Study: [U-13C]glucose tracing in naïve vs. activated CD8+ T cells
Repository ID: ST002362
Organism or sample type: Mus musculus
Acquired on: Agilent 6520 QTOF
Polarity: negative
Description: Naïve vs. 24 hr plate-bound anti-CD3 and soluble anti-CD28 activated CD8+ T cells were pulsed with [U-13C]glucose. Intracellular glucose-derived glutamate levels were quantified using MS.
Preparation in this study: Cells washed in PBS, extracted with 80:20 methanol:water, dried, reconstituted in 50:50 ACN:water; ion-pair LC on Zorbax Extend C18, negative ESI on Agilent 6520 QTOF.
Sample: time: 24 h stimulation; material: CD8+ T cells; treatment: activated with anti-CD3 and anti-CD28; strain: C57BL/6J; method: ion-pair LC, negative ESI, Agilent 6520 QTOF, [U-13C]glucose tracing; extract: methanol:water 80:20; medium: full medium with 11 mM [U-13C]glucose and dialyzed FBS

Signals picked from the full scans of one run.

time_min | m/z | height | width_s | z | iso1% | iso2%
5.68 | 268.796 | 1.3e3 | 2 | - | - | -
5.68 | 636.435 | 4.9e3 | 7 | - | - | -
5.68 | 850.248 | 2.8e3 | 7 | - | - | -
5.68 | 742.342 | 2.2e3 | 5 | - | - | -
5.68 | 1375.786 | 2.1e3 | 6 | 1 | 54 | 109
5.68 | 774.316 | 1.4e3 | 7 | - | - | -
5.68 | 340.726 | 1.4e3 | 3 | - | - | -
5.68 | 1302.850 | 1.3e3 | 5 | - | - | -
5.68 | 1263.884 | 1.3e3 | 6 | 1 | 98 | -
5.68 | 1339.821 | 1.2e3 | 5 | 1 | 107 | -
5.68 | 1223.918 | 3.7e3 | 6 | 1 | 22 | -
5.68 | 816.277 | 3.6e3 | 6 | - | - | -
5.68 | 1005.111 | 3.2e3 | 5 | - | - | -
5.68 | 1151.980 | 2.9e3 | 6 | 1 | 60 | 96
5.68 | 929.178 | 2.5e3 | 5 | - | - | -
5.68 | 1007.111 | 2.3e3 | 5 | - | - | -
5.68 | 966.144 | 2.2e3 | 6 | - | - | -
5.68 | 638.450 | 2.1e3 | 3 | - | - | -
5.68 | 1149.984 | 1.8e3 | 5 | - | - | -
5.68 | 1039.081 | 1.7e3 | 4 | - | - | -
5.68 | 965.145 | 1.5e3 | 5 | - | - | -
5.68 | 264.760 | 1.3e3 | 5 | - | - | -
5.69 | 818.275 | 4.5e3 | 6 | - | - | -
5.69 | 412.630 | 4.4e3 | 7 | - | - | -
5.69 | 1299.852 | 4.2e3 | 6 | 1 | 27 | -
5.69 | 1155.979 | 2.6e3 | 5 | 1 | 41 | 59
5.69 | 1297.854 | 2.5e3 | 6 | 1 | 29 | -
5.69 | 1041.080 | 2.4e3 | 6 | - | - | -
5.69 | 744.338 | 2.3e3 | 5 | - | - | -
5.69 | 638.445 | 2.2e3 | 5 | - | - | -
5.69 | 821.276 | 2.1e3 | 6 | - | - | -
5.69 | 1379.781 | 1.9e3 | 5 | 1 | 37 | 69
5.69 | 1221.922 | 1.9e3 | 6 | - | - | -
5.69 | 1191.949 | 1.5e3 | 5 | 1 | 75 | 61
5.69 | 741.346 | 1.4e3 | 6 | - | - | -
5.69 | 716.398 | 1.4e3 | 5 | - | - | -
5.69 | 924.183 | 1.3e3 | 7 | - | - | -
5.69 | 1449.717 | 1.3e3 | 4 | 1 | 72 | 103
5.69 | 1301.850 | 4.9e3 | 6 | - | - | -
5.69 | 786.305 | 4.3e3 | 6 | - | - | -
5.69 | 819.275 | 3.7e3 | 6 | - | - | -
5.69 | 967.144 | 2.8e3 | 5 | 1 | 84 | 70
5.69 | 815.279 | 2.3e3 | 6 | - | - | -
5.69 | 700.380 | 2.3e3 | 7 | - | - | -
5.69 | 1078.046 | 1.9e3 | 5 | 1 | 95 | -
5.69 | 1373.787 | 1.7e3 | 5 | 1 | 61 | -
5.69 | 1265.883 | 1.6e3 | 5 | 1 | 85 | 76
5.69 | 1188.950 | 1.3e3 | 5 | 1 | 110 | -
5.70 | 1303.848 | 4.5e3 | 6 | - | - | -
5.70 | 817.277 | 3.9e3 | 6 | - | - | -
5.70 | 998.119 | 3.3e3 | 10 | 1 | 15 | -
5.70 | 1042.078 | 2.9e3 | 5 | 1 | 81 | 54
5.70 | 743.341 | 2.2e3 | 6 | - | - | -
5.70 | 1040.080 | 2.2e3 | 6 | - | - | -
5.70 | 1307.845 | 2.0e3 | 7 | 1 | 21 | -
5.70 | 1115.015 | 1.8e3 | 6 | 1 | 111 | 101
5.70 | 1114.017 | 1.6e3 | 5 | - | - | -
5.70 | 741.339 | 1.4e3 | 7 | - | - | -
5.70 | 1453.714 | 1.4e3 | 6 | - | - | -
5.70 | 1014.113 | 1.3e3 | 6 | - | - | -
5.70 | 814.280 | 1.3e3 | 6 | - | - | -
5.70 | 1231.910 | 4.0e3 | 6 | - | - | -
5.70 | 562.500 | 3.7e3 | 7 | - | - | -
5.70 | 712.373 | 3.4e3 | 6 | - | - | -
5.70 | 1305.848 | 3.4e3 | 6 | - | - | -
5.70 | 934.172 | 3.1e3 | 6 | 1 | 17 | -
5.70 | 626.446 | 2.9e3 | 7 | - | - | -
5.70 | 488.570 | 2.7e3 | 7 | - | - | -
5.70 | 1233.911 | 2.7e3 | 6 | - | - | -
5.70 | 1228.915 | 1.9e3 | 5 | - | - | -
5.70 | 1082.048 | 1.7e3 | 5 | 1 | 51 | -
5.70 | 1235.911 | 1.6e3 | 2 | - | - | -
5.70 | 1077.047 | 1.5e3 | 6 | - | - | -
5.70 | 785.309 | 1.2e3 | 5 | - | - | -
5.70 | 779.310 | 3.6e3 | 6 | - | - | -
5.70 | 746.342 | 1.3e3 | 7 | - | - | -
5.71 | 186.919 | 3.4e3 | 14 | - | - | -
5.71 | 188.917 | 1.5e3 | 12 | - | - | -
5.72 | 316.729 | 1.4e3 | 4 | - | - | -
5.74 | 193.028 | 1.6e3 | 2 | - | - | -
5.74 | 197.809 | 1.4e3 | 2 | - | - | -
5.74 | 160.843 | 2.8e3 | 3 | - | - | -
5.75 | 562.513 | 1.7e3 | 1 | - | - | -
5.75 | 1309.860 | 1.2e3 | 3 | - | - | -
5.76 | 266.801 | 2.2e3 | 2 | - | - | -
5.76 | 418.663 | 2.0e3 | 2 | - | - | -
5.76 | 414.667 | 1.3e3 | 1 | - | - | -
5.76 | 490.599 | 3.5e3 | 3 | - | - | -
5.76 | 564.533 | 3.0e3 | 3 | - | - | -
5.76 | 268.796 | 3.0e3 | 3 | - | - | -
5.76 | 790.333 | 2.5e3 | 2 | - | - | -
5.76 | 416.665 | 2.4e3 | 4 | - | - | -
5.76 | 642.464 | 2.2e3 | 2 | - | - | -
5.77 | 566.531 | 3.3e3 | 3 | - | - | -
5.77 | 128.959 | 1.2e3 | 2 | - | - | -
5.77 | 120.928 | 4.6e3 | 3 | - | - | -
5.77 | 268.793 | 3.6e3 | 1 | - | - | -
5.77 | 266.797 | 3.0e3 | 1 | - | - | -
5.77 | 786.300 | 2.8e3 | 3 | 1 | 33 | -
5.77 | 416.657 | 2.8e3 | 2 | - | - | -
5.77 | 1014.103 | 2.7e3 | 2 | - | - | -
5.77 | 1012.097 | 2.6e3 | 2 | - | - | -
5.77 | 788.308 | 2.5e3 | 2 | 1 | 25 | -
5.77 | 638.446 | 2.3e3 | 2 | - | - | -
5.78 | 340.727 | 2.6e3 | 2 | - | - | -
5.78 | 860.232 | 1.7e3 | 3 | - | - | -
5.78 | 346.725 | 1.3e3 | 3 | - | - | -
5.78 | 794.333 | 1.2e3 | 2 | - | - | -
5.78 | 488.583 | 2.4e3 | 4 | - | - | -
5.79 | 207.944 | 1.3e3 | 1 | - | - | -
5.79 | 132.012 | 3.6e3 | 1 | - | - | -
5.79 | 1227.913 | 3.4e3 | 1 | - | - | -
5.79 | 1229.912 | 2.9e3 | 1 | - | - | -
5.79 | 858.238 | 2.9e3 | 2 | - | - | -
5.79 | 205.947 | 2.5e3 | 2 | - | - | -
5.79 | 1301.851 | 2.4e3 | 1 | - | - | -
5.79 | 817.275 | 2.2e3 | 1 | - | - | -
5.79 | 1299.851 | 2.2e3 | 1 | - | - | -
5.79 | 926.179 | 1.9e3 | 1 | - | - | -
5.79 | 818.276 | 1.9e3 | 1 | - | - | -
5.79 | 934.170 | 1.7e3 | 1 | - | - | -
5.79 | 820.274 | 1.5e3 | 1 | - | - | -
5.79 | 1377.784 | 1.2e3 | 1 | - | - | -
5.79 | 966.136 | 1.2e3 | 1 | 1 | 97 | -
5.79 | 1040.081 | 1.2e3 | 1 | - | - | -
5.79 | 478.575 | 4.7e3 | 2 | - | - | -
5.79 | 784.302 | 4.4e3 | 2 | - | - | -
5.79 | 854.240 | 4.4e3 | 2 | - | - | -
5.79 | 776.311 | 3.6e3 | 2 | 1 | 19 | -
5.79 | 928.178 | 3.3e3 | 1 | 1 | 42 | 102
5.79 | 852.245 | 3.1e3 | 2 | - | - | -
5.79 | 636.433 | 3.1e3 | 2 | - | - | -
5.79 | 1225.916 | 2.9e3 | 1 | 1 | 23 | -
5.79 | 932.173 | 2.8e3 | 1 | - | - | -
5.79 | 1231.909 | 2.4e3 | 1 | - | - | -
5.79 | 1223.917 | 1.8e3 | 2 | - | - | -
5.79 | 819.273 | 1.6e3 | 1 | - | - | -
5.79 | 816.275 | 1.5e3 | 2 | - | - | -
5.79 | 1297.852 | 1.4e3 | 1 | - | - | -
5.79 | 700.380 | 1.3e3 | 2 | - | - | -
5.79 | 774.318 | 1.3e3 | 2 | 1 | 35 | -
5.80 | 702.377 | 4.3e3 | 2 | - | - | -
5.80 | 710.367 | 3.7e3 | 2 | - | - | -
5.80 | 552.509 | 2.8e3 | 2 | - | - | -
5.80 | 562.500 | 2.1e3 | 3 | - | - | -
5.80 | 488.566 | 1.7e3 | 2 | - | - | -
5.80 | 626.445 | 1.6e3 | 2 | - | - | -
5.80 | 850.250 | 1.4e3 | 2 | - | - | -
5.82 | 186.920 | 2.6e3 | 3 | - | - | -
5.82 | 316.727 | 1.9e3 | 4 | - | - | -
5.82 | 318.725 | 1.8e3 | 3 | - | - | -
5.83 | 314.732 | 1.2e3 | 2 | - | - | -
5.84 | 94.925 | 2.2e3 | 5 | - | - | -
5.87 | 318.074 | 1.2e3 | 1 | - | - | -
5.88 | 168.024 | 1.8e3 | 5 | - | - | -
5.89 | 241.095 | 1.2e3 | 2 | - | - | -
5.89 | 192.055 | 1.6e3 | 3 | - | - | -
5.89 | 132.867 | 1.7e3 | 6 | - | - | -
5.91 | 164.835 | 2.9e3 | 6 | - | - | -
5.92 | 113.989 | 3.9e3 | 8 | - | - | -
5.92 | 134.865 | 1.9e3 | 6 | - | - | -
5.92 | 195.032 | 1.7e3 | 6 | - | - | -
5.92 | 179.055 | 1.6e3 | 6 | - | - | -
5.92 | 193.026 | 3.4e3 | 5 | - | - | -
5.92 | 201.801 | 1.3e3 | 7 | - | - | -
5.93 | 226.980 | 2.1e3 | 6 | - | - | -
5.93 | 1033.988 | 1.6e3 | 6 | 1 | 28 | -
5.94 | 217.029 | 2.2e3 | 4 | - | - | -
5.94 | 956.975 | 2.5e3 | 6 | - | - | -
5.97 | 568.633 | 2.0e3 | 2 | - | - | -
5.98 | 732.488 | 3.2e3 | 5 | - | - | -
5.98 | 1090.244 | 2.2e3 | 5 | - | - | -
5.98 | 1174.187 | 1.5e3 | 5 | - | - | -
5.98 | 672.533 | 1.4e3 | 3 | - | - | -
5.99 | 1117.223 | 1.7e3 | 5 | - | - | -
5.99 | 799.451 | 1.5e3 | 5 | - | - | -
5.99 | 964.332 | 1.4e3 | 5 | - | - | -
6.00 | 740.481 | 4.7e3 | 5 | - | - | -
6.00 | 908.368 | 3.6e3 | 5 | - | - | -
6.00 | 767.464 | 3.3e3 | 5 | - | - | -
6.00 | 651.544 | 3.2e3 | 5 | - | - | -
6.00 | 450.705 | 2.3e3 | 5 | - | - | -
6.00 | 969.325 | 2.2e3 | 5 | - | - | -
6.00 | 707.503 | 1.8e3 | 5 | - | - | -
6.00 | 646.548 | 3.4e3 | 5 | - | - | -
6.00 | 592.584 | 2.6e3 | 5 | - | - | -
6.00 | 763.468 | 2.5e3 | 5 | - | - | -
6.00 | 274.796 | 2.5e3 | 6 | - | - | -
6.00 | 652.547 | 2.4e3 | 5 | - | - | -
6.00 | 1318.087 | 2.4e3 | 5 | - | - | -
6.00 | 998.306 | 2.2e3 | 5 | - | - | -
6.00 | 1380.042 | 1.7e3 | 4 | 1 | 59 | -
6.00 | 886.386 | 1.5e3 | 5 | - | - | -
6.00 | 1440.003 | 1.5e3 | 4 | 1 | 60 | -
6.00 | 1119.223 | 1.3e3 | 4 | - | - | -
6.00 | 966.328 | 3.9e3 | 5 | - | - | -
6.00 | 824.424 | 3.8e3 | 5 | - | - | -
6.00 | 823.426 | 3.5e3 | 5 | - | - | -
6.00 | 883.383 | 3.1e3 | 5 | 1 | 80 | -
6.00 | 390.717 | 3.1e3 | 5 | - | - | -
6.00 | 508.646 | 2.8e3 | 4 | - | - | -
6.00 | 768.464 | 2.7e3 | 4 | 1 | 75 | -
6.00 | 855.404 | 2.7e3 | 5 | - | - | -
6.00 | 588.586 | 2.6e3 | 5 | - | - | -
6.00 | 976.327 | 2.5e3 | 5 | 1 | 28 | -
6.00 | 1057.265 | 2.0e3 | 5 | - | - | -
6.00 | 1204.163 | 1.9e3 | 5 | 1 | 74 | 103
6.00 | 997.308 | 1.7e3 | 4 | - | - | -
6.00 | 705.505 | 1.5e3 | 5 | - | - | -
6.00 | 1061.264 | 1.4e3 | 5 | - | - | -
6.00 | 645.547 | 1.4e3 | 5 | - | - | -
6.00 | 1316.091 | 1.3e3 | 5 | - | - | -
6.00 | 1232.146 | 1.3e3 | 4 | 1 | 104 | -
6.00 | 1143.207 | 1.2e3 | 4 | - | - | -
6.00 | 788.452 | 1.2e3 | 5 | - | - | -
6.01 | 766.463 | 4.3e3 | 5 | - | - | -
6.01 | 765.464 | 3.9e3 | 5 | - | - | -
6.01 | 591.582 | 3.7e3 | 5 | - | - | -
6.01 | 825.422 | 3.2e3 | 5 | - | - | -
6.01 | 1034.282 | 2.9e3 | 5 | - | - | -
6.01 | 913.364 | 2.8e3 | 5 | - | - | -
6.01 | 848.409 | 2.4e3 | 5 | - | - | -
6.01 | 827.424 | 2.0e3 | 5 | - | - | -
6.01 | 1234.145 | 1.7e3 | 4 | - | - | -
6.01 | 1262.125 | 1.6e3 | 4 | 1 | 74 | -
6.01 | 1150.206 | 1.6e3 | 5 | - | - | -
6.01 | 1115.225 | 1.5e3 | 5 | 1 | 110 | -
6.01 | 1203.165 | 1.4e3 | 4 | - | - | -
6.01 | 1173.186 | 1.4e3 | 4 | - | - | -
6.01 | 590.583 | 4.4e3 | 5 | - | - | -
6.01 | 589.585 | 4.2e3 | 5 | - | - | -
6.01 | 735.485 | 3.8e3 | 5 | - | - | -
6.01 | 617.566 | 3.4e3 | 5 | - | - | -
6.01 | 1024.289 | 3.4e3 | 5 | 1 | 26 | -
6.01 | 1086.245 | 3.1e3 | 5 | 1 | 66 | 106
6.01 | 882.384 | 3.1e3 | 5 | - | - | -
6.01 | 881.385 | 3.1e3 | 5 | - | - | -
6.01 | 822.425 | 3.0e3 | 5 | - | - | -
6.01 | 1146.202 | 2.8e3 | 5 | 1 | 67 | 81
6.01 | 940.345 | 2.5e3 | 5 | - | - | -
6.01 | 999.304 | 2.4e3 | 5 | 1 | 95 | 87
6.01 | 1058.264 | 2.2e3 | 5 | 1 | 83 | -
6.01 | 593.585 | 2.2e3 | 4 | - | - | -
6.01 | 1144.206 | 2.1e3 | 5 | 1 | 87 | -
6.01 | 939.347 | 2.0e3 | 5 | - | - | -
6.01 | 1084.248 | 1.9e3 | 5 | 1 | 76 | -
6.01 | 733.490 | 1.5e3 | 5 | - | - | -
6.01 | 587.588 | 1.3e3 | 5 | - | - | -
6.01 | 1003.307 | 1.3e3 | 5 | - | - | -
6.02 | 914.361 | 4.9e3 | 5 | 1 | 35 | 57
6.02 | 650.544 | 4.7e3 | 5 | - | - | -
6.02 | 566.600 | 4.0e3 | 5 | - | - | -
6.02 | 764.466 | 3.5e3 | 5 | - | - | -
6.02 | 1320.084 | 3.5e3 | 5 | 1 | 26 | 86
6.02 | 941.344 | 2.9e3 | 5 | 1 | 94 | 81
6.02 | 911.364 | 2.8e3 | 5 | - | - | -
6.02 | 614.570 | 2.5e3 | 5 | - | - | -
6.02 | 332.756 | 2.4e3 | 5 | - | - | -
6.02 | 1324.080 | 2.4e3 | 5 | 1 | 32 | 80
6.02 | 1029.283 | 2.2e3 | 4 | - | - | -
6.02 | 706.505 | 1.9e3 | 5 | - | - | -
6.02 | 593.590 | 1.8e3 | 4 | - | - | -
6.02 | 708.504 | 1.7e3 | 5 | - | - | -
6.02 | 1056.266 | 1.6e3 | 5 | - | - | -
6.02 | 1382.043 | 1.5e3 | 5 | 1 | 56 | 74
6.02 | 1092.245 | 1.5e3 | 5 | - | - | -
6.02 | 906.371 | 1.3e3 | 4 | - | - | -
6.02 | 741.488 | 1.3e3 | 1 | - | - | -
6.02 | 556.609 | 4.2e3 | 5 | - | - | -
6.02 | 826.424 | 2.7e3 | 5 | - | - | -
6.02 | 739.484 | 2.6e3 | 5 | - | - | -
6.02 | 860.415 | 2.2e3 | 5 | - | - | -
6.02 | 880.391 | 1.8e3 | 3 | - | - | -
6.02 | 828.429 | 1.7e3 | 5 | 1 | 74 | -
6.02 | 909.368 | 1.7e3 | 4 | - | - | -
6.02 | 1175.181 | 1.6e3 | 5 | 1 | 107 | 89
6.02 | 672.529 | 1.6e3 | 5 | - | - | -
6.02 | 1378.044 | 1.6e3 | 4 | 1 | 72 | -
6.02 | 1264.123 | 1.5e3 | 5 | 1 | 74 | -
6.02 | 938.348 | 1.4e3 | 5 | - | - | -
6.02 | 762.468 | 1.4e3 | 5 | - | - | -
6.02 | 1235.142 | 1.3e3 | 3 | - | - | -
6.02 | 967.327 | 1.2e3 | 5 | - | - | -
6.02 | 858.403 | 3.5e3 | 5 | - | - | -
6.02 | 793.446 | 3.4e3 | 5 | - | - | -
6.02 | 684.532 | 2.9e3 | 5 | - | - | -
6.02 | 214.839 | 2.6e3 | 6 | - | - | -
6.02 | 885.385 | 2.0e3 | 5 | - | - | -
6.02 | 821.428 | 1.9e3 | 5 | - | - | -
6.02 | 1060.264 | 1.8e3 | 5 | - | - | -
6.02 | 709.505 | 1.5e3 | 5 | - | - | -
6.02 | 1202.167 | 1.4e3 | 5 | - | - | -
6.02 | 1118.225 | 1.4e3 | 5 | - | - | -
6.02 | 1114.227 | 1.3e3 | 5 | - | - | -
6.03 | 974.321 | 4.3e3 | 5 | 1 | 22 | -
6.03 | 918.366 | 1.6e3 | 5 | - | - | -
6.03 | 857.407 | 1.5e3 | 5 | - | - | -
6.03 | 156.879 | 1.5e3 | 4 | - | - | -
6.03 | 1022.289 | 1.3e3 | 5 | - | - | -
6.03 | 978.334 | 1.6e3 | 5 | - | - | -
6.03 | 770.470 | 1.5e3 | 4 | - | - | -
6.03 | 594.591 | 1.5e3 | 5 | - | - | -
6.03 | 1208.165 | 1.3e3 | 5 | - | - | -
6.04 | 626.581 | 3.1e3 | 6 | - | - | -
6.04 | 742.488 | 2.5e3 | 5 | - | - | -
6.04 | 653.553 | 1.9e3 | 5 | - | - | -
6.04 | 654.557 | 1.7e3 | 5 | - | - | -
6.04 | 741.497 | 1.6e3 | 1 | - | - | -
6.04 | 683.533 | 1.4e3 | 5 | - | - | -
6.04 | 830.431 | 1.3e3 | 4 | - | - | -
6.04 | 802.455 | 3.7e3 | 5 | - | - | -
6.04 | 514.669 | 3.3e3 | 6 | - | - | -
6.04 | 688.547 | 3.2e3 | 2 | - | - | -
6.04 | 862.424 | 2.0e3 | 5 | - | - | -
6.04 | 690.546 | 2.0e3 | 2 | - | - | -
6.04 | 746.506 | 1.9e3 | 2 | - | - | -
6.04 | 1036.292 | 1.8e3 | 5 | - | - | -
6.04 | 744.501 | 1.7e3 | 5 | - | - | -
6.04 | 1040.305 | 1.2e3 | 4 | - | - | -
6.05 | 568.627 | 3.5e3 | 6 | - | - | -
6.05 | 982.338 | 1.3e3 | 3 | - | - | -
6.05 | 346.819 | 3.1e3 | 1 | - | - | -
6.05 | 136.983 | 2.9e3 | 1 | - | - | -
6.05 | 86.987 | 2.6e3 | 1 | - | - | -
6.05 | 160.915 | 2.2e3 | 2 | - | - | -
6.05 | 162.912 | 1.6e3 | 2 | - | - | -
6.05 | 354.849 | 4.2e3 | 1 | - | - | -
6.05 | 356.845 | 3.7e3 | 1 | - | - | -
6.05 | 482.791 | 3.3e3 | 1 | - | - | -
6.05 | 414.803 | 3.0e3 | 1 | - | - | -
6.05 | 480.795 | 2.8e3 | 1 | - | - | -
6.05 | 608.737 | 2.5e3 | 1 | - | - | -
6.05 | 412.807 | 2.2e3 | 1 | - | - | -
6.06 | 558.812 | 4.0e3 | 1 | - | - | -
6.06 | 492.821 | 3.8e3 | 1 | - | - | -
6.06 | 490.824 | 3.7e3 | 1 | - | - | -
6.06 | 422.836 | 3.6e3 | 1 | - | - | -
6.06 | 424.832 | 3.6e3 | 1 | - | - | -
6.06 | 560.811 | 3.3e3 | 1 | - | - | -
6.06 | 618.765 | 3.3e3 | 1 | - | - | -
6.06 | 550.779 | 3.2e3 | 1 | - | - | -
6.06 | 686.752 | 3.1e3 | 1 | - | - | -
6.06 | 548.783 | 2.6e3 | 1 | - | - | -
6.06 | 754.742 | 2.5e3 | 1 | - | - | -
6.06 | 172.942 | 1.9e3 | 9 | - | - | -
6.06 | 494.817 | 1.5e3 | 1 | - | - | -
6.06 | 552.777 | 1.5e3 | 1 | - | - | -
6.06 | 570.838 | 4.8e3 | 2 | - | - | -
6.06 | 502.850 | 4.6e3 | 2 | - | - | -
6.06 | 694.786 | 4.0e3 | 1 | - | - | -
6.06 | 628.796 | 3.9e3 | 1 | - | - | -
6.06 | 696.784 | 3.8e3 | 1 | - | - | -
6.06 | 762.774 | 2.7e3 | 2 | - | - | -
6.06 | 830.762 | 2.3e3 | 1 | - | - | -
6.06 | 562.809 | 1.4e3 | 1 | - | - | -
6.06 | 584.814 | 1.3e3 | 2 | - | - | -
6.06 | 698.780 | 1.3e3 | 1 | - | - | -
6.07 | 764.772 | 2.9e3 | 2 | - | - | -
6.07 | 900.747 | 1.9e3 | 1 | - | - | -
6.07 | 458.868 | 1.4e3 | 2 | - | - | -
6.07 | 376.904 | 4.7e3 | 5 | - | - | -
6.07 | 840.791 | 3.7e3 | 3 | 1 | 40 | 75
6.07 | 908.779 | 3.1e3 | 3 | - | - | -
6.07 | 832.763 | 2.3e3 | 2 | - | - | -
6.07 | 594.844 | 1.7e3 | 3 | - | - | -
6.07 | 1044.752 | 1.5e3 | 4 | 1 | 75 | 89
6.07 | 910.779 | 2.1e3 | 3 | - | - | -
6.07 | 798.805 | 1.9e3 | 2 | - | - | -
6.07 | 332.923 | 1.6e3 | 3 | - | - | -
6.07 | 526.856 | 1.6e3 | 2 | - | - | -
6.07 | 777.815 | 1.5e3 | 1 | - | - | -
6.07 | 1112.743 | 1.4e3 | 3 | 1 | 63 | -
6.07 | 400.909 | 1.4e3 | 4 | - | - | -
6.07 | 914.790 | 1.2e3 | 1 | - | - | -
6.08 | 976.766 | 2.4e3 | 3 | 1 | 38 | 78
6.08 | 468.898 | 2.0e3 | 4 | - | - | -
6.08 | 730.820 | 1.9e3 | 1 | - | - | -
6.08 | 662.830 | 1.7e3 | 2 | - | - | -
6.08 | 846.804 | 1.4e3 | 2 | 1 | 44 | -
6.08 | 880.798 | 1.4e3 | 3 | - | - | -
6.08 | 866.794 | 1.3e3 | 2 | - | - | -
6.08 | 845.810 | 1.2e3 | 2 | - | - | -
6.08 | 913.798 | 1.2e3 | 2 | - | - | -
6.08 | 812.812 | 1.2e3 | 2 | - | - | -
6.09 | 851.822 | 2.6e3 | 6 | - | - | -
6.09 | 748.839 | 1.9e3 | 4 | 1 | 68 | -
6.09 | 808.832 | 1.9e3 | 4 | - | - | -
6.09 | 536.884 | 2.5e3 | 4 | - | - | -
6.09 | 604.872 | 2.2e3 | 4 | - | - | -
6.09 | 987.800 | 1.7e3 | 4 | - | - | -
6.09 | 876.819 | 1.6e3 | 3 | - | - | -
6.09 | 648.855 | 4.7e3 | 7 | - | - | -
6.09 | 852.817 | 2.9e3 | 8 | 1 | 24 | -
6.09 | 816.825 | 2.2e3 | 5 | 1 | 75 | -
6.09 | 884.815 | 1.9e3 | 5 | - | - | -
6.09 | 952.801 | 1.8e3 | 6 | 1 | 83 | -
6.09 | 885.815 | 1.7e3 | 5 | - | - | -
6.09 | 228.049 | 1.6e3 | 2 | - | - | -
6.09 | 647.860 | 1.6e3 | 7 | - | - | -
6.09 | 924.815 | 1.5e3 | 3 | - | - | -
